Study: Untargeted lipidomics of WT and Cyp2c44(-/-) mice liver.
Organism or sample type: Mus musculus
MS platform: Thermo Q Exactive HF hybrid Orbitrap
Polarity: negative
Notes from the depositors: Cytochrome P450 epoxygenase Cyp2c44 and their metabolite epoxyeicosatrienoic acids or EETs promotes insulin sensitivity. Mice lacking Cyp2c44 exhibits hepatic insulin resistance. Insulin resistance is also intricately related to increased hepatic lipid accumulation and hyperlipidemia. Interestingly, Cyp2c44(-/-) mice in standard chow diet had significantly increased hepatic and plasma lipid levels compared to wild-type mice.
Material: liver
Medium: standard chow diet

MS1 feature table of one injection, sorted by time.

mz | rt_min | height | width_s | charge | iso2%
472.8343 | 0.76 | 1.0e5 | 28 | - | -
225.0134 | 0.80 | 1.0e5 | 37 | - | -
215.8689 | 0.89 | 2.3e5 | 23 | - | -
225.8978 | 0.91 | 2.6e5 | 30 | - | -
217.8659 | 0.93 | 1.5e5 | 18 | - | -
207.8372 | 0.94 | 9.7e4 | 17 | - | -
205.8401 | 0.98 | 9.8e4 | 16 | - | -
231.9321 | 1.23 | 5.9e5 | 27 | - | -
326.9039 | 1.29 | 3.6e5 | 12 | - | -
462.8789 | 1.29 | 3.2e5 | 10 | - | -
530.8664 | 1.29 | 2.3e5 | 9 | - | -
394.8909 | 1.31 | 6.3e5 | 10 | - | -
622.8917 | 1.31 | 5.4e5 | 6 | - | -
693.8514 | 1.31 | 3.7e5 | 6 | - | -
855.8342 | 1.31 | 2.5e5 | 4 | - | -
840.7861 | 1.31 | 2.1e5 | 6 | - | -
962.8310 | 1.31 | 2.0e5 | 5 | - | -
296.8910 | 1.31 | 1.9e5 | 6 | - | -
680.8483 | 1.31 | 1.8e5 | 4 | - | -
598.8533 | 1.31 | 1.8e5 | 9 | - | -
596.8849 | 1.31 | 1.7e5 | 5 | - | -
793.3622 | 1.31 | 1.6e5 | 5 | - | -
835.3443 | 1.31 | 1.6e5 | 6 | - | -
666.8398 | 1.31 | 1.5e5 | 9 | - | -
249.9397 | 1.31 | 1.5e5 | 5 | - | -
531.9321 | 1.31 | 1.3e5 | 6 | - | -
939.7962 | 1.31 | 1.2e5 | 4 | - | -
782.8319 | 1.32 | 1.3e6 | 6 | 1 | 31
944.8097 | 1.32 | 1.2e6 | 6 | 1 | -
732.8600 | 1.32 | 1.0e6 | 6 | - | -
690.8792 | 1.32 | 9.7e5 | 6 | - | -
850.8192 | 1.32 | 9.7e5 | 6 | 1 | 28
698.8659 | 1.32 | 9.3e5 | 6 | 1 | -
594.8426 | 1.32 | 9.3e5 | 7 | - | -
766.8540 | 1.32 | 8.9e5 | 6 | - | -
526.8556 | 1.32 | 8.6e5 | 7 | - | -
758.8670 | 1.32 | 8.4e5 | 6 | - | -
688.8332 | 1.32 | 8.1e5 | 7 | 1 | 17
458.8683 | 1.32 | 8.1e5 | 7 | - | -
996.8241 | 1.32 | 8.1e5 | 6 | 1 | -
756.8215 | 1.32 | 7.8e5 | 7 | 1 | 22
484.8711 | 1.32 | 7.1e5 | 7 | - | -
798.8061 | 1.32 | 7.0e5 | 7 | - | -
800.8479 | 1.32 | 6.8e5 | 6 | - | -
240.9290 | 1.32 | 6.5e5 | 7 | - | -
824.8093 | 1.32 | 6.4e5 | 7 | 1 | 31
834.8418 | 1.32 | 6.2e5 | 6 | - | -
664.8719 | 1.32 | 6.1e5 | 7 | - | -
892.7969 | 1.32 | 5.9e5 | 7 | 1 | -
918.8058 | 1.32 | 5.8e5 | 6 | 1 | 34
868.8355 | 1.32 | 5.4e5 | 4 | - | -
295.0807 | 1.32 | 5.1e5 | 12 | - | -
866.7936 | 1.32 | 5.1e5 | 7 | - | -
826.8552 | 1.32 | 5.0e5 | 6 | - | -
719.8585 | 1.32 | 4.8e5 | 5 | - | -
795.8337 | 1.32 | 4.6e5 | 5 | - | -
213.0155 | 1.32 | 4.3e5 | 7 | - | -
528.8525 | 1.32 | 4.3e5 | 7 | - | -
934.7806 | 1.32 | 4.3e5 | 6 | - | -
727.8456 | 1.32 | 4.1e5 | 5 | 1 | -
902.8290 | 1.32 | 4.1e5 | 6 | - | -
651.8709 | 1.32 | 4.0e5 | 6 | - | -
401.9255 | 1.32 | 4.0e5 | 7 | - | -
753.8516 | 1.32 | 4.0e5 | 5 | - | -
1064.8103 | 1.32 | 4.0e5 | 5 | - | -
685.8643 | 1.32 | 3.9e5 | 5 | 1 | -
630.8784 | 1.32 | 3.8e5 | 5 | - | -
263.0975 | 1.32 | 3.7e5 | 7 | - | -
333.9387 | 1.32 | 3.7e5 | 7 | - | -
960.7837 | 1.32 | 3.6e5 | 7 | - | -
986.7942 | 1.32 | 3.6e5 | 6 | - | -
936.8237 | 1.32 | 3.5e5 | 6 | - | -
774.8407 | 1.32 | 3.5e5 | 6 | - | -
732.8165 | 1.32 | 3.5e5 | 6 | - | -
706.8530 | 1.32 | 3.5e5 | 7 | - | -
761.8398 | 1.32 | 3.5e5 | 6 | 1 | -
842.8286 | 1.32 | 3.4e5 | 5 | - | -
363.0680 | 1.32 | 3.3e5 | 7 | - | -
800.8044 | 1.32 | 3.3e5 | 6 | - | -
894.8416 | 1.32 | 3.1e5 | 6 | - | -
1080.7846 | 1.32 | 3.0e5 | 6 | - | -
460.8657 | 1.32 | 3.0e5 | 7 | - | -
664.8279 | 1.32 | 2.9e5 | 7 | - | -
787.8467 | 1.32 | 2.8e5 | 5 | - | -
694.8510 | 1.32 | 2.8e5 | 5 | - | -
500.8532 | 1.32 | 2.8e5 | 5 | - | -
617.8767 | 1.32 | 2.7e5 | 5 | - | -
759.3689 | 1.32 | 2.5e5 | 6 | - | -
748.8361 | 1.32 | 2.5e5 | 4 | - | -
829.8273 | 1.32 | 2.5e5 | 4 | - | -
910.8167 | 1.32 | 2.5e5 | 4 | - | -
801.3495 | 1.32 | 2.5e5 | 5 | - | -
821.8396 | 1.32 | 2.5e5 | 6 | - | -
767.3571 | 1.32 | 2.4e5 | 6 | - | -
725.3744 | 1.32 | 2.4e5 | 5 | - | -
863.8203 | 1.32 | 2.4e5 | 5 | - | -
431.0552 | 1.32 | 2.4e5 | 7 | - | -
772.8005 | 1.32 | 2.4e5 | 6 | - | -
395.9575 | 1.32 | 2.4e5 | 6 | - | -
699.3689 | 1.32 | 2.4e5 | 5 | 2 | -
869.3367 | 1.32 | 2.3e5 | 4 | - | -
469.9142 | 1.32 | 2.3e5 | 7 | - | -
1004.8113 | 1.32 | 2.3e5 | 4 | - | -
568.8393 | 1.32 | 2.3e5 | 6 | - | -
1002.7679 | 1.32 | 2.2e5 | 6 | - | -
1038.8029 | 1.32 | 2.2e5 | 5 | - | -
816.8229 | 1.32 | 2.1e5 | 4 | - | -
392.8780 | 1.32 | 2.1e5 | 7 | - | -
970.8164 | 1.32 | 2.1e5 | 6 | - | -
746.7920 | 1.32 | 2.1e5 | 6 | - | -
897.8137 | 1.32 | 2.0e5 | 4 | - | -
364.8782 | 1.32 | 1.9e5 | 6 | - | -
769.8266 | 1.32 | 1.9e5 | 6 | - | -
735.8325 | 1.32 | 1.9e5 | 5 | - | -
1028.7714 | 1.32 | 1.8e5 | 6 | - | -
1096.7574 | 1.32 | 1.8e5 | 4 | - | -
889.8285 | 1.32 | 1.8e5 | 4 | - | -
814.7804 | 1.32 | 1.8e5 | 5 | - | -
999.7956 | 1.32 | 1.8e5 | 4 | - | -
1132.7977 | 1.32 | 1.8e5 | 6 | - | -
706.8132 | 1.32 | 1.7e5 | 5 | - | -
539.0239 | 1.32 | 1.6e5 | 6 | - | -
667.8445 | 1.32 | 1.5e5 | 4 | - | -
625.8642 | 1.32 | 1.5e5 | 5 | - | -
638.8247 | 1.32 | 1.5e5 | 4 | - | -
434.8625 | 1.32 | 1.5e5 | 4 | - | -
567.0296 | 1.32 | 1.5e5 | 6 | - | -
315.5506 | 1.32 | 1.5e5 | 6 | - | -
486.8696 | 1.32 | 1.5e5 | 6 | - | -
247.9869 | 1.32 | 1.4e5 | 5 | - | -
542.8299 | 1.32 | 1.4e5 | 6 | - | -
638.8656 | 1.32 | 1.4e5 | 5 | - | -
882.7676 | 1.32 | 1.3e5 | 5 | - | -
622.8448 | 1.32 | 1.3e5 | 6 | - | -
678.8043 | 1.32 | 1.3e5 | 6 | - | -
298.8882 | 1.32 | 1.3e5 | 5 | - | -
936.7780 | 1.32 | 1.3e5 | 4 | - | -
554.8573 | 1.32 | 1.2e5 | 5 | - | -
474.8420 | 1.32 | 1.1e5 | 6 | - | -
734.8278 | 1.32 | 9.8e4 | 6 | - | -
620.8455 | 1.34 | 8.6e5 | 7 | - | -
552.8588 | 1.34 | 8.5e5 | 7 | - | -
662.8303 | 1.34 | 8.2e5 | 7 | - | -
730.8184 | 1.34 | 7.9e5 | 7 | - | -
390.8812 | 1.34 | 5.9e5 | 7 | - | -
1012.7976 | 1.34 | 5.7e5 | 7 | 1 | -
322.8938 | 1.34 | 4.2e5 | 7 | - | -
348.8965 | 1.34 | 3.6e5 | 9 | - | -
596.8398 | 1.34 | 3.2e5 | 7 | - | -
659.8581 | 1.34 | 2.9e5 | 5 | - | -
300.9646 | 1.34 | 2.8e5 | 5 | - | -
636.8261 | 1.34 | 2.6e5 | 6 | - | -
691.3807 | 1.34 | 2.5e5 | 5 | - | -
868.7921 | 1.34 | 2.3e5 | 6 | - | -
403.0487 | 1.34 | 2.3e5 | 9 | - | -
237.0382 | 1.34 | 2.2e5 | 9 | - | -
499.0427 | 1.34 | 2.2e5 | 6 | - | -
704.8123 | 1.34 | 2.2e5 | 6 | - | -
1054.7808 | 1.34 | 1.8e5 | 5 | - | -
432.8658 | 1.34 | 1.8e5 | 6 | - | -
1148.7717 | 1.34 | 1.7e5 | 5 | - | -
908.7743 | 1.34 | 1.7e5 | 5 | - | -
265.9507 | 1.34 | 1.7e5 | 7 | - | -
657.3872 | 1.34 | 1.7e5 | 5 | - | -
324.8910 | 1.34 | 1.6e5 | 7 | - | -
463.9449 | 1.34 | 1.6e5 | 6 | - | -
768.8992 | 1.34 | 1.4e5 | 4 | - | -
678.9307 | 1.34 | 1.3e5 | 6 | - | -
599.9197 | 1.34 | 1.3e5 | 6 | - | -
570.8368 | 1.34 | 1.3e5 | 6 | - | -
694.3535 | 1.34 | 1.1e5 | 5 | - | -
444.9581 | 1.34 | 1.1e5 | 7 | - | -
373.0138 | 1.34 | 1.0e5 | 4 | - | -
950.7547 | 1.34 | 1.0e5 | 4 | - | -
280.9088 | 1.34 | 1.0e5 | 7 | - | -
292.9883 | 1.36 | 9.7e5 | 7 | - | -
267.0736 | 1.36 | 9.0e5 | 9 | - | -
416.8839 | 1.36 | 5.3e5 | 9 | - | -
219.0137 | 1.36 | 5.1e5 | 9 | - | -
360.9755 | 1.36 | 5.0e5 | 7 | - | -
474.9685 | 1.36 | 4.6e5 | 7 | - | -
406.9816 | 1.36 | 4.6e5 | 7 | - | -
428.9624 | 1.36 | 3.6e5 | 7 | - | -
564.9369 | 1.36 | 3.5e5 | 6 | - | -
496.9505 | 1.36 | 3.4e5 | 5 | - | -
335.0620 | 1.36 | 3.4e5 | 9 | - | -
308.9835 | 1.36 | 3.3e5 | 7 | - | -
287.0015 | 1.36 | 3.2e5 | 7 | - | -
632.9242 | 1.36 | 2.8e5 | 5 | - | -
542.9563 | 1.36 | 2.4e5 | 7 | - | -
700.9114 | 1.36 | 2.1e5 | 5 | - | -
338.9941 | 1.36 | 2.0e5 | 9 | - | -
610.9425 | 1.36 | 2.0e5 | 6 | - | -
471.0357 | 1.36 | 1.8e5 | 7 | - | -
327.9705 | 1.36 | 1.8e5 | 7 | - | -
376.9709 | 1.36 | 1.6e5 | 4 | - | -
444.9371 | 1.36 | 1.4e5 | 4 | - | -
610.8167 | 1.36 | 1.3e5 | 5 | - | -
260.9773 | 1.36 | 1.3e5 | 6 | - | -
254.9057 | 1.36 | 1.3e5 | 7 | - | -
